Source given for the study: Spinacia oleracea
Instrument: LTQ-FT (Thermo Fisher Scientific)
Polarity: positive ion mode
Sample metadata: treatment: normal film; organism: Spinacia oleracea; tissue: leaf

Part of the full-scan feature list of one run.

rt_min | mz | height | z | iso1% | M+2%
21.86 | 656.220 | 1.3e4 | - | - | -
21.86 | 502.599 | 1.3e4 | - | - | -
21.86 | 511.327 | 1.3e4 | - | - | -
21.86 | 386.109 | 1.1e4 | - | - | -
21.90 | 840.257 | 3.1e4 | - | - | -
21.93 | 994.690 | 3.1e4 | 2 | 72 | -
21.93 | 350.117 | 2.4e4 | - | - | -
21.93 | 540.948 | 2.4e4 | - | - | -
21.93 | 614.258 | 1.8e4 | - | - | -
21.93 | 394.881 | 1.2e4 | - | - | -
21.96 | 994.440 | 2.8e4 | - | - | -
21.96 | 691.037 | 1.7e4 | - | - | -
21.96 | 308.001 | 1.1e4 | - | - | -
22.00 | 482.640 | 2.4e4 | - | - | -
22.00 | 833.217 | 2.2e4 | - | - | -
22.00 | 266.233 | 1.0e4 | - | - | -
22.03 | 1136.975 | 2.2e4 | - | - | -
22.03 | 921.393 | 2.1e4 | - | - | -
22.03 | 425.269 | 2.1e4 | - | - | -
22.03 | 394.893 | 1.9e4 | - | - | -
22.03 | 460.708 | 1.9e4 | - | - | -
22.03 | 368.568 | 1.3e4 | - | - | -
22.03 | 249.206 | 1.1e4 | - | - | -
22.03 | 872.284 | 9.7e3 | - | - | -
22.03 | 969.635 | 9.0e3 | - | - | -
22.06 | 789.767 | 3.1e4 | - | - | -
22.06 | 552.843 | 3.0e4 | - | - | -
22.06 | 502.584 | 2.2e4 | - | - | -
22.06 | 1105.657 | 2.1e4 | - | - | -
22.06 | 347.077 | 2.1e4 | - | - | -
22.06 | 502.591 | 1.6e4 | - | - | -
22.06 | 345.531 | 9.9e3 | - | - | -
22.09 | 295.093 | 2.8e4 | - | - | -
22.09 | 552.835 | 2.6e4 | - | - | -
22.09 | 921.379 | 2.3e4 | - | - | -
22.09 | 1279.464 | 2.2e4 | 1 | 50 | -
22.09 | 1382.056 | 2.2e4 | - | - | -
22.09 | 223.731 | 2.1e4 | - | - | -
22.09 | 394.888 | 2.0e4 | - | - | -
22.09 | 425.264 | 2.0e4 | - | - | -
